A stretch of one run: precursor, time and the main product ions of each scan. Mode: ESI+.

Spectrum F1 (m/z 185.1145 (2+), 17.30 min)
Peak m/z;RA
185.115;1.00
135.075;0.02
100.616;0.01
167.330;0.01
173.790;0.01
93.944;0.01
87.107;0.01
93.907;0.01
118.345;0.01
61.788;0.01

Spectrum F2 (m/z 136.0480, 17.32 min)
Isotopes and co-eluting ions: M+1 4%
Peak m/z;RA
136.048;1.00

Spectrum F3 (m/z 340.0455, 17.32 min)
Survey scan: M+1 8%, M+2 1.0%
Peak m/z;RA
176.041;1.00
134.019;0.38
158.030;0.08
86.993;0.05

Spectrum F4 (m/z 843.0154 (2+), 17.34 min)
Peak m/z;RA
268.998;1.00
186.995;0.66

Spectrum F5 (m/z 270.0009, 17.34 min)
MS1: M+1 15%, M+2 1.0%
Peak m/z;RA
104.992;1.00
105.996;0.49

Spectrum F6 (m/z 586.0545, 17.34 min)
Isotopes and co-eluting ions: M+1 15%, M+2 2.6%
Peak m/z;RA
176.041;1.00
258.043;0.07
134.019;0.05

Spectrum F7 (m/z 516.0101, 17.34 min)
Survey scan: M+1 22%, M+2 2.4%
Peak m/z;RA
104.992;1.00
186.995;0.51
187.999;0.26
105.996;0.20

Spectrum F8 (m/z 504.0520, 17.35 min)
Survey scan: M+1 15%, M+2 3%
Peak m/z;RA
176.041;1.00
134.019;0.11
158.030;0.02

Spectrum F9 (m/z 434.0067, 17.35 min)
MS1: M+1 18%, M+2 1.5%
Peak m/z;RA
104.992;1.00
105.996;0.25
186.995;0.16
187.999;0.11

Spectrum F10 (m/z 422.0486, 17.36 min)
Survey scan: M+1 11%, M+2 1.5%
Peak m/z;RA
176.041;1.00
134.019;0.13
158.030;0.03

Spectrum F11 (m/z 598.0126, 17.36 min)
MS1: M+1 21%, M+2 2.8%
Peak m/z;RA
104.992;1.00
186.995;0.75
187.999;0.30
105.996;0.17
268.998;0.08
270.001;0.06

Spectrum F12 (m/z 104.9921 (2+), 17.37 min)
Peak m/z;RA
104.992;1.00
81.400;0.75
57.041;0.68
60.637;0.68
67.860;0.66
120.962;0.62
67.949;0.62
59.067;0.60
58.295;0.56
61.325;0.56

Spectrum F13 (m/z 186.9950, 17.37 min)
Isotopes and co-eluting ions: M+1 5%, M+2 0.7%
Peak m/z;RA
104.992;1.00

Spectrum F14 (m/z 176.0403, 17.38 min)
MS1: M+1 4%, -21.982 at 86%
Peak m/z;RA
134.019;1.00
86.993;0.27
176.041;0.22
158.030;0.15
62.982;0.08
143.007;0.05

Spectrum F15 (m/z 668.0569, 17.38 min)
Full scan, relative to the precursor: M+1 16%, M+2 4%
Peak m/z;RA
176.041;1.00
258.043;0.12
134.019;0.04

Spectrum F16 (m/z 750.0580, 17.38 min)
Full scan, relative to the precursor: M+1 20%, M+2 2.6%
Peak m/z;RA
176.040;1.00
258.043;0.24
340.046;0.04
186.995;0.04
134.019;0.03
104.992;0.02

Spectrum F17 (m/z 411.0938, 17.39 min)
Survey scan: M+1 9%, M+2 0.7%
Peak m/z;RA
176.041;1.00
134.019;0.15
158.030;0.03

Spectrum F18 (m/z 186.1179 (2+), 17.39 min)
Peak m/z;RA
186.118;1.00
91.622;0.05
85.209;0.02
160.419;0.01
113.920;0.01
159.783;0.01
113.209;0.01
84.147;0.01
151.818;0.01
91.745;0.01

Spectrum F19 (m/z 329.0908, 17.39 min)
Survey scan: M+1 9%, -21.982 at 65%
Peak m/z;RA
176.041;1.00
134.019;0.30
158.030;0.07
86.993;0.03

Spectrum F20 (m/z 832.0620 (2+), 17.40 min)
Peak m/z;RA
176.040;1.00
258.043;0.27
340.046;0.06
186.995;0.05
104.992;0.03
268.998;0.03
134.019;0.03

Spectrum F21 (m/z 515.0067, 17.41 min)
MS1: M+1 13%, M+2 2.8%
Peak m/z;RA
104.992;1.00
186.995;0.67
268.998;0.04

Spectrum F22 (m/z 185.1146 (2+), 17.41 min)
Peak m/z;RA
185.115;1.00
204.256;0.01
78.792;0.01
108.439;0.01
116.393;0.01
50.639;0.01
93.068;0.01
85.376;0.01

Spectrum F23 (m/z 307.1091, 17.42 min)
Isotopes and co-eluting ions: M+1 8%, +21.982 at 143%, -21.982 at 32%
Peak m/z;RA
176.041;1.00
134.019;0.46
158.030;0.10
86.993;0.07
136.048;0.04

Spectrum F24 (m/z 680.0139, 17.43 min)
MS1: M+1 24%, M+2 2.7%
Peak m/z;RA
186.995;1.00
104.992;0.70
187.999;0.33
268.998;0.26
270.001;0.14
105.996;0.09

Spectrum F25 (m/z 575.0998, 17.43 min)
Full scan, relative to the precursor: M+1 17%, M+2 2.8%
Peak m/z;RA
176.040;1.00
329.091;0.19
134.019;0.05
104.992;0.02

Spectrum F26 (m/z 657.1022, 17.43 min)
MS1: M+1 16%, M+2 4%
Peak m/z;RA
176.041;1.00
329.091;0.43
134.019;0.03
104.992;0.02

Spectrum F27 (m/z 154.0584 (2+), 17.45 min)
Peak m/z;RA
136.048;1.00
154.058;0.04

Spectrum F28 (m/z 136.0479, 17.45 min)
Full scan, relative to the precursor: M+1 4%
Peak m/z;RA
136.048;1.00
83.110;0.01
87.096;0.01
55.029;0.01

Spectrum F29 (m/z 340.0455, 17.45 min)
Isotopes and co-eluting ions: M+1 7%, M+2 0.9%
Peak m/z;RA
176.040;1.00
134.019;0.40
158.030;0.08
86.993;0.05

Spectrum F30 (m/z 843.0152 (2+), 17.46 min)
Peak m/z;RA
186.995;1.00
268.998;0.64
104.992;0.45

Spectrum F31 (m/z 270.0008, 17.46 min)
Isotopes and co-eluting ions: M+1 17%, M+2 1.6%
Peak m/z;RA
104.992;1.00
105.996;0.48

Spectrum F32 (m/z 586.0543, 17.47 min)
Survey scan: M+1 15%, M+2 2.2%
Peak m/z;RA
176.040;1.00
258.043;0.07
134.019;0.05

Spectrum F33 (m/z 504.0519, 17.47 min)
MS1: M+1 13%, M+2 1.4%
Peak m/z;RA
176.040;1.00
134.019;0.11
158.030;0.02

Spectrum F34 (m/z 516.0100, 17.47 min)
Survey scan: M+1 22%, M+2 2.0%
Peak m/z;RA
104.992;1.00
186.995;0.52
187.999;0.25
105.996;0.20
268.998;0.02
270.001;0.02

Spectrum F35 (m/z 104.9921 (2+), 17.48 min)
Peak m/z;RA
78.318;1.00
93.909;0.97
96.929;0.97
96.115;0.97
99.376;0.97
59.809;0.95
102.758;0.93
112.460;0.92
89.054;0.88
57.690;0.87

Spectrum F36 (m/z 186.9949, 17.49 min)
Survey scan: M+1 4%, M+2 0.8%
Peak m/z;RA
104.992;1.00

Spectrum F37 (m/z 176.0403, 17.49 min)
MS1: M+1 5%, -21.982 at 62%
Peak m/z;RA
134.019;1.00
86.993;0.26
176.041;0.23
158.030;0.15
62.982;0.08
143.007;0.05

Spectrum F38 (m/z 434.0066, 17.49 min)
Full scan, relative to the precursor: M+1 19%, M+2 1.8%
Peak m/z;RA
104.992;1.00
105.996;0.24
186.995;0.16
187.999;0.10

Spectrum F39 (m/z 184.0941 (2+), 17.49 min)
Peak m/z;RA
125.021;1.00
184.094;0.18

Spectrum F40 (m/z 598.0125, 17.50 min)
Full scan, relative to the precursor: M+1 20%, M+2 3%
Peak m/z;RA
104.992;1.00
186.995;0.76
187.998;0.30
105.995;0.17
268.998;0.08
270.001;0.06

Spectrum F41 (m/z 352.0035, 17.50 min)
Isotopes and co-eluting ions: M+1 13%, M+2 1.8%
Peak m/z;RA
104.992;1.00
105.996;0.32
186.995;0.08
187.999;0.07

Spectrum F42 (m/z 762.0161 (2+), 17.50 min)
Peak m/z;RA
186.995;1.00
104.992;0.68
268.998;0.38
187.998;0.25
270.001;0.15
105.995;0.07

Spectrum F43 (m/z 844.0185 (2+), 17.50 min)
Peak m/z;RA
268.998;1.00
186.995;0.73
270.001;0.36
187.998;0.16
433.004;0.02

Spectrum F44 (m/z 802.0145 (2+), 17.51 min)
Peak m/z;RA
268.998;1.00
186.995;0.69
433.004;0.06
351.001;0.04
270.001;0.03

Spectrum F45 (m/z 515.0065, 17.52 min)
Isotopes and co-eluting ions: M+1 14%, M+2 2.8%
Peak m/z;RA
104.992;1.00
186.995;0.66
268.998;0.03

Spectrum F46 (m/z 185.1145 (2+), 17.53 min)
Peak m/z;RA
185.115;1.00
152.822;0.01
95.258;0.01
126.024;0.01
120.488;0.01
82.693;0.01
77.726;0.01
127.751;0.01
63.873;0.01
53.958;0.01

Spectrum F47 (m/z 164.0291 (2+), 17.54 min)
Peak m/z;RA
120.003;1.00
62.982;0.86
164.029;0.44

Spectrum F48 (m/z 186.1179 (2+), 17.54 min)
Peak m/z;RA
186.118;1.00
91.623;0.05
136.938;0.01
108.004;0.01
91.016;0.01
157.745;0.01
66.364;0.01
102.638;0.01
93.723;0.01
51.160;0.01

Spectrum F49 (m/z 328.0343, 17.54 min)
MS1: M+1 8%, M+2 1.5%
Peak m/z;RA
164.029;1.00
120.003;0.38
62.982;0.08

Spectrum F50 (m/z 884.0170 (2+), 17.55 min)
Peak m/z;RA
268.998;1.00
186.995;0.55
433.004;0.09
351.000;0.05
270.001;0.03

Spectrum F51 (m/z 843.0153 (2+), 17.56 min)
Peak m/z;RA
268.998;1.00
186.995;0.65

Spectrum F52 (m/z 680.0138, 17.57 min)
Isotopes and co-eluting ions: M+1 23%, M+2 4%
Peak m/z;RA
186.995;1.00
104.992;0.71
187.998;0.31
268.998;0.25
270.001;0.14
105.995;0.09

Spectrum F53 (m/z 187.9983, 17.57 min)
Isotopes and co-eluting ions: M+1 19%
Peak m/z;RA
104.992;1.00
105.996;0.99

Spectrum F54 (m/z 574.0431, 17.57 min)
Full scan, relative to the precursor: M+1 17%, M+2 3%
Peak m/z;RA
164.029;1.00
120.003;0.07
104.992;0.03
159.996;0.03
246.032;0.03

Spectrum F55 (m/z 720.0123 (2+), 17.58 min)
Peak m/z;RA
268.998;1.00
186.995;0.99
104.992;0.58
433.004;0.03
270.001;0.03
351.000;0.03
187.998;0.02

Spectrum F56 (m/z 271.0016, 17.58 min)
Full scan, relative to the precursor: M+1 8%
Peak m/z;RA
104.992;1.00
106.996;0.43
105.996;0.11

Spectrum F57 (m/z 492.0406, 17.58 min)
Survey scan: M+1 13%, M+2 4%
Peak m/z;RA
164.029;1.00
120.003;0.13
104.992;0.02

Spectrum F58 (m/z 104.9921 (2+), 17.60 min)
Peak m/z;RA
86.958;1.00
100.573;0.97
88.438;0.93
99.124;0.92
102.821;0.88
109.691;0.88
81.306;0.84
63.214;0.84
65.713;0.78
62.426;0.78

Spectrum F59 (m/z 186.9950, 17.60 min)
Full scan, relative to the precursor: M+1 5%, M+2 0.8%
Peak m/z;RA
104.992;1.00

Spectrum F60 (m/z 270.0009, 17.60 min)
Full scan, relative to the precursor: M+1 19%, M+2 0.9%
Peak m/z;RA
104.992;1.00
105.996;0.50

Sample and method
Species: Mus musculus
Mass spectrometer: Thermo Exactive Plus Orbitrap
Time: 9 h
Genotype: wild type
Method: HILIC, positive mode
Material: bone marrow-derived macrophages
Treatment: cystine starvation plus LPS
Sample: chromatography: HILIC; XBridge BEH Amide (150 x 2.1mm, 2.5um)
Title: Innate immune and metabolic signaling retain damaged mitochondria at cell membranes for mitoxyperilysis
